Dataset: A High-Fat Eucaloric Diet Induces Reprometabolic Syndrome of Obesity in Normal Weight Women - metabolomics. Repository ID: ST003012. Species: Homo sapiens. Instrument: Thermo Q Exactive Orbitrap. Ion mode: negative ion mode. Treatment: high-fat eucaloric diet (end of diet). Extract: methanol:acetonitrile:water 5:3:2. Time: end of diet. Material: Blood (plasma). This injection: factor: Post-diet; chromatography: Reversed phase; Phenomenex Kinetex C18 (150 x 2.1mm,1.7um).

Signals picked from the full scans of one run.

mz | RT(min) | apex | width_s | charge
830.593 | 2.20 | 7.3e4 | 12 | -
806.591 | 2.20 | 7.2e4 | 22 | -
96.066 | 2.20 | 6.6e4 | 20 | -
653.359 | 2.20 | 6.1e4 | 8 | -
157.061 | 2.20 | 4.8e4 | 4 | -
790.562 | 2.21 | 2.6e5 | 21 | 1
867.594 | 2.21 | 1.5e5 | 20 | -
411.385 | 2.21 | 1.1e5 | 5 | -
323.223 | 2.21 | 9.0e4 | 5 | -
717.528 | 2.21 | 7.3e4 | 14 | -
602.347 | 2.21 | 6.0e4 | 9 | -
255.197 | 2.21 | 2.1e5 | 9 | -
158.071 | 2.21 | 2.0e5 | 3 | -
216.089 | 2.21 | 1.7e5 | 5 | -
820.607 | 2.21 | 1.0e5 | 27 | -
223.134 | 2.21 | 8.2e4 | 3 | -
315.254 | 2.22 | 8.4e4 | 5 | -
158.975 | 2.22 | 5.5e4 | 7 | -
257.176 | 2.23 | 3.1e5 | 2 | -
459.273 | 2.23 | 1.1e5 | 2 | -
351.225 | 2.23 | 4.3e4 | 4 | -
487.274 | 2.23 | 1.3e5 | 2 | -
241.181 | 2.24 | 2.7e5 | 8 | -
183.067 | 2.24 | 2.5e5 | 2 | -
204.089 | 2.24 | 1.4e5 | 2 | -
214.073 | 2.24 | 1.3e5 | 4 | -
299.223 | 2.24 | 1.2e5 | 4 | -
170.046 | 2.24 | 8.7e4 | 4 | -
255.100 | 2.24 | 7.4e4 | 4 | -
159.030 | 2.24 | 6.3e4 | 3 | -
137.071 | 2.24 | 6.2e4 | 4 | -
122.032 | 2.24 | 5.9e4 | 4 | -
792.577 | 2.24 | 4.0e5 | 25 | -
405.305 | 2.24 | 3.7e5 | 15 | 1
477.344 | 2.24 | 1.5e5 | 2 | -
891.596 | 2.24 | 1.3e5 | 22 | -
354.203 | 2.24 | 1.1e5 | 14 | -
421.300 | 2.24 | 9.8e4 | 24 | -
453.323 | 2.24 | 8.3e4 | 2 | -
450.297 | 2.24 | 7.9e4 | 11 | -
868.602 | 2.24 | 7.4e4 | 3 | -
612.407 | 2.24 | 7.1e4 | 6 | -
481.354 | 2.24 | 6.8e4 | 5 | -
200.094 | 2.25 | 3.9e5 | 4 | -
174.078 | 2.25 | 3.0e5 | 2 | -
188.093 | 2.25 | 2.8e5 | 2 | -
210.078 | 2.25 | 2.3e5 | 5 | -
156.056 | 2.25 | 2.2e5 | 2 | -
162.078 | 2.25 | 2.0e5 | 2 | -
227.105 | 2.25 | 1.9e5 | 2 | -
149.082 | 2.25 | 1.5e5 | 3 | -
501.435 | 2.25 | 1.5e5 | 2 | -
201.089 | 2.25 | 1.4e5 | 2 | -
211.073 | 2.25 | 1.4e5 | 2 | -
201.078 | 2.25 | 1.2e5 | 4 | -
243.100 | 2.25 | 1.2e5 | 2 | -
218.104 | 2.25 | 9.1e4 | 4 | -
176.093 | 2.25 | 8.8e4 | 4 | -
93.027 | 2.25 | 8.6e4 | 3 | -
579.412 | 2.25 | 8.4e4 | 2 | -
176.057 | 2.25 | 8.2e4 | 4 | -
777.563 | 2.25 | 7.9e4 | 26 | -
200.057 | 2.25 | 7.5e4 | 4 | -
158.054 | 2.25 | 6.9e4 | 4 | -
217.073 | 2.25 | 5.7e4 | 2 | -
129.029 | 2.25 | 5.4e4 | 6 | -
728.554 | 2.25 | 4.4e4 | 3 | -
426.188 | 2.25 | 3.6e5 | 18 | -
225.089 | 2.25 | 2.8e5 | 5 | -
227.201 | 2.25 | 2.1e5 | 3 | -
239.126 | 2.25 | 1.2e5 | 2 | -
313.182 | 2.25 | 9.7e4 | 2 | -
617.483 | 2.25 | 9.2e4 | 14 | -
531.249 | 2.25 | 8.6e4 | 20 | -
293.213 | 2.25 | 7.1e4 | 3 | -
752.557 | 2.25 | 6.9e4 | 7 | -
594.376 | 2.25 | 6.3e4 | 2 | -
381.196 | 2.25 | 5.9e4 | 7 | -
551.363 | 2.25 | 5.8e4 | 4 | -
72.992 | 2.25 | 5.7e4 | 8 | -
180.972 | 2.25 | 5.3e4 | 2 | -
339.327 | 2.25 | 4.6e4 | 2 | -
237.150 | 2.26 | 3.9e5 | 2 | -
611.406 | 2.26 | 1.7e5 | 6 | -
295.228 | 2.26 | 1.4e5 | 3 | -
337.239 | 2.26 | 7.9e4 | 6 | -
451.292 | 2.26 | 5.7e4 | 3 | -
449.295 | 2.27 | 2.3e5 | 9 | -
404.292 | 2.27 | 1.6e5 | 17 | -
521.389 | 2.27 | 1.0e5 | 20 | -
536.381 | 2.27 | 4.6e4 | 3 | -
271.228 | 2.28 | 3.5e5 | 3 | 1
243.197 | 2.28 | 2.6e5 | 7 | -
253.181 | 2.28 | 9.3e4 | 1 | -
129.975 | 2.28 | 8.2e4 | 34 | -
267.197 | 2.28 | 7.5e4 | 5 | -
160.934 | 2.28 | 6.2e4 | 4 | -
307.202 | 2.28 | 6.1e4 | 8 | -
347.263 | 2.28 | 4.9e4 | 2 | -
240.077 | 2.28 | 4.8e4 | 2 | -
446.242 | 2.29 | 6.0e4 | 2 | -
112.050 | 2.29 | 2.1e5 | 3 | -
221.154 | 2.29 | 1.1e5 | 4 | -
270.111 | 2.29 | 1.0e5 | 7 | -
177.041 | 2.29 | 7.7e4 | 9 | -
134.046 | 2.29 | 6.3e4 | 7 | -
343.171 | 2.30 | 7.3e4 | 11 | -
233.155 | 2.30 | 3.3e5 | 2 | -
247.170 | 2.30 | 1.3e5 | 1 | -
427.182 | 2.30 | 1.2e5 | 18 | -
325.239 | 2.30 | 1.0e5 | 4 | -
292.132 | 2.30 | 1.0e5 | 4 | -
353.209 | 2.30 | 9.9e4 | 7 | -
363.255 | 2.30 | 9.2e4 | 4 | -
349.239 | 2.30 | 5.3e4 | 3 | -
164.082 | 2.31 | 2.9e5 | 9 | -
313.239 | 2.31 | 2.8e5 | 4 | 1
175.098 | 2.31 | 2.4e5 | 6 | -
202.109 | 2.31 | 2.1e5 | 3 | -
341.174 | 2.31 | 1.9e5 | 10 | -
431.318 | 2.31 | 1.2e5 | 3 | -
700.529 | 2.31 | 1.2e5 | 14 | -
172.051 | 2.31 | 1.1e5 | 4 | -
215.093 | 2.31 | 1.0e5 | 6 | -
119.048 | 2.31 | 1.0e5 | 2 | -
141.066 | 2.31 | 1.0e5 | 29 | -
213.078 | 2.31 | 9.7e4 | 6 | -
587.239 | 2.31 | 9.4e4 | 11 | -
238.110 | 2.31 | 8.7e4 | 4 | -
281.127 | 2.31 | 8.5e4 | 4 | -
135.038 | 2.31 | 8.5e4 | 3 | -
253.084 | 2.31 | 8.3e4 | 7 | -
221.104 | 2.31 | 7.7e4 | 5 | -
125.071 | 2.31 | 7.2e4 | 3 | -
124.058 | 2.31 | 7.2e4 | 3 | -
439.255 | 2.31 | 6.5e4 | 10 | -
178.081 | 2.31 | 6.3e4 | 2 | -
166.040 | 2.31 | 3.4e5 | 2 | -
149.008 | 2.31 | 1.8e5 | 2 | -
433.103 | 2.31 | 1.2e5 | 2 | -
387.098 | 2.31 | 1.0e5 | 2 | -
142.974 | 2.31 | 5.3e4 | 3 | -
339.254 | 2.33 | 1.4e5 | 4 | -
351.254 | 2.33 | 8.9e4 | 7 | -
545.264 | 2.33 | 1.2e5 | 23 | -
545.210 | 2.33 | 7.9e4 | 11 | -
146.965 | 2.34 | 7.9e4 | 5 | -
160.934 | 2.34 | 6.6e4 | 2 | -
283.228 | 2.35 | 9.8e4 | 3 | -
184.915 | 2.35 | 5.7e4 | 2 | -
528.256 | 2.35 | 5.1e4 | 3 | -
245.116 | 2.36 | 9.6e4 | 5 | -
208.062 | 2.36 | 7.4e4 | 7 | -
192.088 | 2.36 | 7.4e4 | 3 | -
185.057 | 2.36 | 7.1e4 | 6 | -
135.038 | 2.36 | 6.2e4 | 2 | -
122.032 | 2.36 | 5.1e4 | 5 | -
152.082 | 2.36 | 1.3e5 | 28 | -
214.092 | 2.36 | 9.7e4 | 8 | -
162.030 | 2.36 | 8.6e4 | 2 | -
265.121 | 2.36 | 8.6e4 | 9 | -
126.066 | 2.36 | 7.9e4 | 3 | -
513.238 | 2.37 | 1.1e5 | 28 | -
617.063 | 2.38 | 1.5e5 | 1 | -
327.254 | 2.38 | 7.3e4 | 1 | -
211.170 | 2.39 | 3.5e5 | 2 | -
267.100 | 2.39 | 7.2e4 | 2 | -
115.919 | 2.39 | 6.3e4 | 4 | -
551.363 | 2.39 | 6.5e4 | 7 | -
418.344 | 2.39 | 6.2e4 | 4 | -
828.570 | 2.39 | 6.1e4 | 4 | -
467.233 | 2.40 | 2.9e5 | 27 | -
257.212 | 2.40 | 1.8e5 | 7 | -
549.290 | 2.40 | 9.1e4 | 22 | -
481.354 | 2.40 | 8.7e4 | 4 | -
467.252 | 2.40 | 8.5e4 | 31 | -
134.046 | 2.40 | 8.5e4 | 2 | -
781.520 | 2.40 | 7.5e4 | 5 | -
178.081 | 2.40 | 7.0e4 | 3 | -
461.328 | 2.40 | 7.0e4 | 2 | -
367.225 | 2.40 | 6.1e4 | 1 | -
657.336 | 2.40 | 6.0e4 | 4 | -
100.998 | 2.40 | 2.6e5 | 4 | -
81.044 | 2.40 | 2.6e5 | 5 | -
111.055 | 2.40 | 2.0e5 | 40 | -
249.186 | 2.40 | 1.9e5 | 3 | -
192.077 | 2.40 | 1.4e5 | 20 | -
521.259 | 2.40 | 1.3e5 | 23 | -
169.061 | 2.40 | 8.8e4 | 27 | -
72.992 | 2.40 | 8.7e4 | 9 | -
527.200 | 2.40 | 6.6e4 | 8 | -
474.388 | 2.40 | 6.5e4 | 7 | -
717.528 | 2.40 | 6.1e4 | 4 | -
587.340 | 2.40 | 5.4e4 | 3 | -
207.088 | 2.41 | 1.1e5 | 5 | -
238.110 | 2.41 | 1.0e5 | 4 | -
467.321 | 2.41 | 7.1e4 | 16 | -
284.127 | 2.41 | 6.6e4 | 2 | -
164.057 | 2.41 | 6.1e4 | 7 | -
527.254 | 2.41 | 1.6e5 | 24 | -
